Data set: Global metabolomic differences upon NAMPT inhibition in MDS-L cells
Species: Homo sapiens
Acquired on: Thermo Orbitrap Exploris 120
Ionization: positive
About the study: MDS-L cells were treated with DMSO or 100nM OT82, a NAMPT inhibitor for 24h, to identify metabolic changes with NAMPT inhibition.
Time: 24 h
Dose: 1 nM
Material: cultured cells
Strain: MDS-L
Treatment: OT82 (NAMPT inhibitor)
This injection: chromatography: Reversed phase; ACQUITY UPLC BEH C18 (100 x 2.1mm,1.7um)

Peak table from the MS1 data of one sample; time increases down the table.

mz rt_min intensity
75.100 0.24 3.1e4
115.964 0.24 2.7e5
156.991 0.24 1.5e5
161.970 0.24 1.4e5
92.006 0.24 3.4e4
187.959 0.25 4.6e4
101.012 0.25 9.0e4
112.519 0.25 5.8e4
161.970 0.26 1.2e5
120.027 0.26 3.2e4
87.506 0.26 5.3e4
190.993 0.26 3.1e4
115.964 0.26 2.5e5
98.016 0.26 8.3e4
154.086 0.26 3.1e4
106.022 0.27 3.1e4
184.989 0.27 3.0e4
70.013 0.27 3.6e5
99.034 0.27 4.8e4
74.060 0.27 3.1e4
253.216 0.27 3.0e4
290.913 0.28 3.1e4
187.958 0.28 3.8e4
181.996 0.28 3.8e4
102.553 0.29 4.0e4
113.030 0.30 5.6e4
87.505 0.30 5.0e4
143.959 0.30 1.1e5
98.016 0.30 9.8e4
156.991 0.31 1.5e5
115.964 0.32 2.3e5
119.029 0.32 1.0e5
96.515 0.32 3.1e4
68.993 0.32 4.9e5
90.507 0.33 4.9e5
149.956 0.33 1.3e5
70.013 0.34 4.1e5
187.959 0.34 4.4e4
101.012 0.34 9.5e4
113.029 0.34 8.1e4
72.937 0.34 3.6e4
79.520 0.34 3.4e4
119.528 0.35 1.4e5
143.959 0.35 1.1e5
73.065 0.35 4.4e4
163.133 0.35 3.1e4
519.139 0.35 3.0e4
161.970 0.35 1.2e5
78.500 0.35 4.6e4
119.536 0.35 3.4e4
127.039 0.35 4.2e5
112.520 0.35 7.0e4
118.030 0.36 3.0e4
115.964 0.36 2.2e5
136.076 0.36 3.2e4
91.505 0.37 2.5e5
128.042 0.37 3.2e4
100.014 0.38 2.3e5
88.004 0.38 6.9e4
187.096 0.38 4.0e4
170.469 0.38 3.2e4
123.040 0.38 3.4e4
115.964 0.40 2.2e5
161.970 0.40 1.0e5
113.030 0.40 6.0e4
148.958 0.40 4.4e4
78.999 0.41 8.5e4
186.131 0.41 3.1e4
115.964 0.42 2.4e5
143.959 0.42 1.1e5
78.500 0.42 4.1e4
95.086 0.42 3.1e4
98.016 0.43 1.0e5
184.961 0.43 6.3e4
113.035 0.43 3.6e4
173.081 0.43 3.3e4
207.985 0.43 4.5e4
210.933 0.43 3.4e4
95.044 0.44 4.5e4
175.977 0.44 3.3e4
221.994 0.44 3.0e4
91.028 0.44 1.4e5
78.999 0.44 8.0e4
78.500 0.44 3.4e4
135.945 0.44 3.1e4
118.086 0.44 2.7e5
130.159 0.44 2.5e5
149.956 0.44 1.7e5
113.024 0.44 3.2e4
255.376 0.45 8.5e4
175.942 0.45 6.9e4
238.928 0.45 5.0e4
200.991 0.45 3.2e4
143.959 0.45 1.1e5
112.520 0.45 9.2e4
113.029 0.46 4.7e4
169.998 0.46 3.7e4
115.964 0.46 2.5e5
303.884 0.46 1.6e5
227.983 0.46 5.1e4
78.500 0.48 4.8e4
119.517 0.48 4.2e4
108.015 0.48 3.1e4
317.900 0.48 6.1e4
92.014 0.48 3.0e4
182.081 0.48 3.0e4
113.029 0.48 4.9e4
75.100 0.48 3.2e4
163.133 0.48 3.0e4
117.935 0.49 4.0e4
143.997 0.50 1.0e5
119.029 0.50 9.1e4
297.242 0.50 3.8e4
177.477 0.50 3.4e4
74.060 0.50 3.6e4
172.996 0.50 3.3e4
291.378 0.51 4.6e4
254.949 0.51 6.9e4
187.959 0.51 5.6e4
96.045 0.51 4.0e4
69.994 0.51 3.5e4
117.982 0.52 3.7e4
143.959 0.52 1.0e5
112.520 0.52 6.1e4
114.526 0.52 4.3e4
98.016 0.53 9.4e4
170.081 0.53 3.6e4
171.993 0.53 4.8e5
121.065 0.53 3.9e5
236.939 0.53 1.4e5
294.863 0.55 5.7e4
217.034 0.55 3.2e4
80.050 0.55 3.2e4
91.505 0.55 2.3e5
208.944 0.55 5.1e4
112.520 0.55 4.5e4
448.291 0.56 1.4e5
113.029 0.56 5.8e4
249.939 0.56 4.5e4
217.003 0.56 4.0e4
308.134 0.56 9.6e4
96.961 0.56 8.5e4
201.100 0.56 8.0e4
181.996 0.56 5.0e4
235.960 0.56 4.6e4
259.402 0.56 4.5e4
339.860 0.56 3.5e4
175.977 0.56 3.3e4
263.146 0.57 3.0e5
204.967 0.57 1.0e5
266.884 0.57 7.6e4
467.802 0.57 6.8e4
119.517 0.57 5.4e4
194.762 0.57 5.3e4
295.871 0.57 5.2e4
181.995 0.57 4.4e4
272.894 0.57 4.0e4
271.894 0.57 3.4e4
105.520 0.57 3.7e5
292.376 0.57 9.9e4
273.891 0.57 9.6e4
456.168 0.57 9.2e4
163.940 0.57 6.4e4
270.887 0.57 6.2e4
199.434 0.57 6.2e4
299.913 0.57 4.8e4
206.938 0.57 4.7e4
92.504 0.57 4.6e4
173.978 0.57 4.2e4
404.816 0.57 3.8e4
128.971 0.57 3.5e4
226.975 0.57 3.1e4
99.011 0.57 4.2e5
276.897 0.57 3.5e5
200.000 0.57 2.2e5
155.974 0.57 1.9e5
259.894 0.57 1.7e5
300.645 0.57 1.7e5
264.873 0.57 1.2e5
200.996 0.57 1.2e5
74.032 0.57 1.1e5
77.001 0.57 1.1e5
177.980 0.57 1.0e5
155.991 0.57 8.5e4
116.962 0.57 8.1e4
78.500 0.57 7.8e4
133.975 0.57 7.7e4
173.985 0.57 7.7e4
101.020 0.57 7.7e4
100.932 0.57 7.6e4
197.001 0.57 6.8e4
303.904 0.57 6.8e4
111.530 0.57 6.1e4
318.792 0.57 6.0e4
277.860 0.57 5.9e4
188.759 0.57 5.7e4
274.901 0.57 5.4e4
485.812 0.57 5.4e4
109.524 0.57 5.2e4
292.142 0.57 5.1e4
258.886 0.57 5.1e4
142.956 0.57 4.8e4
118.943 0.57 4.8e4
300.921 0.57 4.6e4
72.937 0.57 4.2e4
98.499 0.57 3.7e4
250.086 0.57 3.2e4
369.352 0.57 3.0e4
305.899 0.58 4.5e5
157.974 0.58 2.8e5
328.916 0.58 2.7e5
115.964 0.58 2.5e5
142.959 0.58 2.4e5
183.986 0.58 2.3e5
343.145 0.58 2.2e5
285.894 0.58 2.1e5
119.029 0.58 2.1e5
152.995 0.58 2.0e5
94.545 0.58 1.9e5
114.967 0.58 1.8e5
155.994 0.58 1.7e5
273.950 0.58 1.5e5
107.518 0.58 1.4e5
98.016 0.58 1.3e5
110.519 0.58 1.2e5
188.000 0.58 1.2e5
129.979 0.58 1.2e5
97.969 0.58 1.1e5
318.887 0.58 9.5e4
246.862 0.58 7.4e4
318.600 0.58 7.3e4
336.803 0.58 7.1e4
160.964 0.58 6.9e4
286.892 0.58 6.4e4
201.991 0.58 6.3e4
178.975 0.58 6.0e4
132.978 0.58 5.4e4
277.905 0.58 4.7e4
299.889 0.58 4.4e4
79.997 0.58 4.3e4
96.010 0.58 4.2e4
108.015 0.58 4.1e4
282.883 0.58 4.1e4
66.491 0.58 4.1e4
281.876 0.58 4.0e4
239.995 0.58 3.8e4
169.977 0.58 3.5e4
141.055 0.58 3.5e4
166.086 0.58 3.3e4
363.790 0.58 3.2e4
145.990 0.58 2.9e4
255.939 0.58 3.4e5
74.531 0.58 2.2e5
101.012 0.58 1.2e5
176.092 0.58 1.1e5
183.982 0.58 8.7e4
89.011 0.58 8.6e4
143.997 0.58 8.0e4
296.966 0.58 7.3e4
248.090 0.58 7.1e4
176.950 0.58 7.0e4
112.519 0.58 6.1e4
67.996 0.58 5.9e4
290.887 0.58 5.1e4
97.552 0.58 4.6e4
103.051 0.58 4.3e4
129.066 0.58 4.1e4
158.973 0.58 3.9e4
161.096 0.58 3.9e4
153.091 0.58 3.0e4
123.040 0.59 4.2e5
95.044 0.59 2.8e5
102.115 0.59 2.3e5
291.640 0.59 1.5e5
72.028 0.59 1.4e5
82.014 0.59 1.2e5
71.529 0.59 1.2e5
156.991 0.59 1.1e5
169.046 0.59 9.5e4
84.037 0.59 7.7e4
88.004 0.59 6.2e4
187.960 0.59 5.7e4
231.916 0.59 5.3e4
174.977 0.59 4.2e4
449.294 0.59 4.0e4
135.945 0.59 3.1e4
110.009 0.59 3.5e5
74.531 0.59 2.7e5
96.553 0.59 2.4e5
93.602 0.59 1.8e5
100.025 0.59 1.6e5
132.077 0.59 1.3e5
141.051 0.59 8.0e4
238.431 0.59 6.7e4
203.007 0.59 5.9e4
103.055 0.59 5.4e4
74.060 0.59 4.0e4
97.053 0.59 3.6e4
168.051 0.59 3.4e4
102.553 0.60 3.9e5
94.546 0.60 3.4e5
200.766 0.60 3.3e5
114.972 0.60 2.6e5
91.542 0.60 2.0e5
94.547 0.60 1.8e5
152.036 0.60 1.7e5
146.030 0.60 7.1e4
244.947 0.60 5.7e4
103.552 0.60 5.1e4
242.000 0.60 4.1e4
71.531 0.60 4.0e4
132.066 0.60 3.9e4
179.991 0.60 3.6e4
207.986 0.60 3.3e4
305.148 0.60 4.1e5
65.073 0.60 2.6e5
112.112 0.60 2.5e5
74.032 0.60 2.3e5
208.087 0.60 1.9e5
85.089 0.60 1.5e5
74.033 0.60 1.4e5
84.081 0.60 1.4e5
91.045 0.60 8.8e4
210.085 0.60 8.2e4
103.053 0.60 4.9e4
101.012 0.60 4.0e4
133.050 0.60 3.2e4
147.113 0.61 1.6e5
265.145 0.61 7.3e4
168.919 0.61 1.1e5
220.935 0.61 3.9e4
408.919 0.62 4.7e5
340.932 0.62 4.6e5
236.907 0.62 4.5e5
508.857 0.62 4.5e5
204.957 0.62 4.1e5
644.832 0.62 3.4e5
253.910 0.62 1.9e5
306.895 0.62 1.5e5
225.915 0.62 1.4e5
275.890 0.62 1.3e5
349.892 0.62 9.3e4
302.899 0.62 8.6e4
238.907 0.62 8.0e4
374.882 0.62 6.9e4
281.905 0.62 5.6e4
714.820 0.62 5.6e4
308.890 0.62 5.6e4
288.922 0.62 5.3e4
476.907 0.62 3.6e5
544.894 0.62 3.5e5
576.845 0.62 3.4e5
712.820 0.62 2.9e5
707.842 0.62 2.0e5
843.816 0.62 1.7e5
140.068 0.62 1.6e5
639.854 0.62 1.4e5
673.847 0.62 1.4e5
657.873 0.62 1.3e5
749.822 0.62 8.2e4
623.879 0.62 8.0e4
156.042 0.62 6.0e4
157.085 0.62 3.6e4
691.867 0.62 3.0e5
741.835 0.62 2.3e5
775.829 0.62 2.0e5
877.810 0.62 1.7e5
848.794 0.62 1.7e5
532.895 0.62 1.3e5
783.815 0.62 1.0e5
692.368 0.62 9.9e4
794.349 0.62 8.4e4
963.815 0.62 7.3e4
479.854 0.62 6.9e4
411.866 0.62 6.6e4
177.061 0.62 5.3e4
919.789 0.62 5.0e4
169.095 0.62 4.6e4
612.882 0.63 2.9e5
780.807 0.63 2.4e5
680.869 0.63 2.3e5
748.857 0.63 2.0e5
793.848 0.63 1.9e5
759.854 0.63 1.9e5
809.823 0.63 1.9e5
122.058 0.63 1.8e5
827.842 0.63 1.6e5
270.978 0.63 1.6e5
916.782 0.63 1.3e5
884.832 0.63 1.1e5
945.797 0.63 1.1e5
204.220 0.63 1.1e5
293.151 0.63 7.7e4
862.336 0.63 7.3e4
467.102 0.63 6.9e4
817.810 0.63 6.9e4
952.820 0.63 6.6e4
225.205 0.63 6.6e4
677.359 0.63 5.0e5
813.334 0.63 4.6e5
